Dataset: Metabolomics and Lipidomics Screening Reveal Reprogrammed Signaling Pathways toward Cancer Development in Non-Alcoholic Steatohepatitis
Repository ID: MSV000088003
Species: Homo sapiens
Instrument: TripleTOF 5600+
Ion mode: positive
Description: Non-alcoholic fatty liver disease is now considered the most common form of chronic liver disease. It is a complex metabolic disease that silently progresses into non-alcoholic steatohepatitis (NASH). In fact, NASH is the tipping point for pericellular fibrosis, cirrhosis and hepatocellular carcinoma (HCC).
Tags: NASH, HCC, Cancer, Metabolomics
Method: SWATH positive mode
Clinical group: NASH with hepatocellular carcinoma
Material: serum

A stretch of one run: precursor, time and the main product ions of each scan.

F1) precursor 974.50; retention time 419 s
250.917 49
252.917 19
284.085 57
819.635 26
850.735 53
854.634 27
909.875 37
936.344 28
946.053 37
948.731 38
950.626 28
951.739 28
956.349 47
957.412 57
958.381 28
958.823 38
959.444 38
961.720 38
961.876 100
962.193 71
962.524 28
964.411 38
964.477 28
965.415 28
966.763 38
969.509 28
969.835 28
972.533 38

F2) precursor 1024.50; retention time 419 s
112.894 20
250.917 74
284.085 25
590.633 17
652.740 24
840.434 20
857.030 20
899.388 21
924.099 28
950.824 21
957.393 21
975.538 29
996.259 22
1001.450 29
1002.040 29
1003.296 22
1004.115 29
1004.353 22
1005.410 33
1005.443 36
1006.453 15
1007.492 29
1008.496 51
1008.631 15
1011.390 29
1013.598 29
1014.218 66
1015.568 15
1017.153 29
1017.441 29
1018.265 100
1018.423 29
1018.584 22
1019.526 29
1022.872 15

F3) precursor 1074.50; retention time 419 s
112.894 31
206.984 15
250.914 100
284.066 12
284.097 18
870.773 21
1015.640 46
1041.364 23
1052.425 53
1052.789 46
1054.265 23
1054.306 35
1054.471 35
1054.723 46
1055.287 35
1056.302 46
1056.467 23
1057.385 23
1058.438 70
1060.354 23
1063.672 35
1064.282 35
1064.776 47
1064.819 58
1065.095 47
1065.280 47
1065.985 70
1066.691 47
1068.167 47
1069.737 23
1069.848 47
1070.310 23
1070.536 35

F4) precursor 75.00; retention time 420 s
53.002 15
53.038 4
58.031 7
59.051 100
60.047 16
61.039 6
65.039 9
69.046 10
70.063 8
72.046 4
72.082 3
73.065 6

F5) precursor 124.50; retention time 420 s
53.038 6
55.019 6
55.053 15
56.050 8
58.064 100
59.049 37
59.071 17
60.045 7
61.028 4
65.038 36
67.052 8
68.047 4
69.068 9
70.064 14
71.049 7
72.080 19
73.063 19
77.037 11
78.036 6
79.054 7
84.958 5
85.061 7
86.095 6
91.055 15
93.065 4
95.082 6
107.062 5
109.011 13
109.064 7
114.090 56
115.053 6
117.056 8
118.084 87
119.089 7
121.029 11
121.063 7

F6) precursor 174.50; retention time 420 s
58.064 17
72.043 45
73.064 19
81.070 20
89.061 26
91.053 28
103.042 19
107.081 23
114.053 22
115.053 38
117.065 37
118.064 100
120.078 35
121.071 17
125.985 20
128.050 27
133.063 34
134.066 17
135.043 48
135.104 28
141.957 20
142.063 27
143.073 42
144.080 27
146.057 73
147.074 24
149.021 65
151.098 19
156.086 20
157.091 36
158.094 25
161.107 22
162.112 94
163.038 31
163.075 21
170.093 18

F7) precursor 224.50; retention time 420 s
59.059 9
60.080 9
91.055 4
115.056 11
116.059 3
117.063 12
118.066 39
119.069 8
127.056 3
128.056 2
129.068 3
130.067 15
131.073 2
132.081 6
142.066 8
143.074 12
144.082 23
145.087 5
146.061 73
147.062 12
148.068 2
149.024 7
159.066 2
159.092 7
165.055 2
170.061 26
171.065 6
177.055 2
183.095 3
188.071 100
189.075 23
190.078 2
205.158 7
207.115 2

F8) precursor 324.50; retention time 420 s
87.046 6
89.061 84
90.062 6
112.898 4
131.070 5
133.087 100
134.091 8
146.060 7
149.024 4
162.095 4
163.098 4
177.113 50
188.070 15
195.127 4
197.924 4
207.123 5
213.099 4
221.142 15
222.149 3
223.143 4
239.154 12
246.131 8
247.146 14
248.150 4
265.165 5
279.166 5
283.178 12
297.154 4
305.157 5
306.109 4
309.186 5
311.132 4
312.148 5
315.139 7
317.122 4
321.135 10

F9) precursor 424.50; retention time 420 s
133.086 27
171.069 15
175.094 15
185.115 53
207.035 19
217.106 16
218.969 16
221.085 21
234.941 23
250.914 55
268.104 18
295.104 26
341.010 32
345.158 26
351.202 44
352.202 24
385.160 20
391.191 21
401.238 74
402.192 16
403.162 17
404.218 90
405.152 100
405.229 17
406.209 14
407.168 42
408.173 15
409.206 33
411.215 34
415.096 16
418.264 37
419.151 20
419.230 19
420.191 44
421.172 28
422.175 19

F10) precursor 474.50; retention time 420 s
120.081 26
147.068 32
207.035 29
221.084 19
233.165 45
247.144 17
250.918 30
281.050 17
285.092 18
340.181 18
341.017 100
342.024 39
343.018 36
369.123 49
429.088 87
430.090 35
431.087 19
441.212 15
445.123 83
445.253 35
446.120 67
447.118 32
448.118 15
453.244 56
453.746 44
455.182 18
457.159 15
459.177 25
461.215 28
462.144 25
462.205 26
462.265 14
463.142 19
464.147 19
464.239 36
465.163 15

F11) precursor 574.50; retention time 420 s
221.086 9
221.121 10
250.921 35
261.215 9
306.071 11
313.269 9
350.207 12
475.288 11
505.301 19
543.251 10
552.215 12
553.235 45
554.230 24
555.240 100
556.289 22
557.243 9
557.285 16
558.231 9
559.253 42
559.331 12
560.316 17
561.264 49
562.273 22
565.168 15
565.465 10
566.224 15
566.284 12
569.184 15
569.231 40
570.213 9
570.285 9
571.218 16
571.262 9
572.335 27

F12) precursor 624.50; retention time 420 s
221.083 12
250.919 14
266.996 10
281.046 15
282.047 5
317.187 6
355.068 55
356.069 12
357.066 11
358.074 5
439.360 5
513.306 6
527.284 10
529.303 6
531.316 7
532.290 7
553.292 6
574.358 5
600.358 8
601.255 12
602.295 8
606.349 10
610.178 52
610.282 5
611.185 31
611.300 7
612.187 16
612.320 6
613.171 17
613.244 7
613.332 7
614.361 10
615.276 24
616.366 100
617.373 34
618.375 13
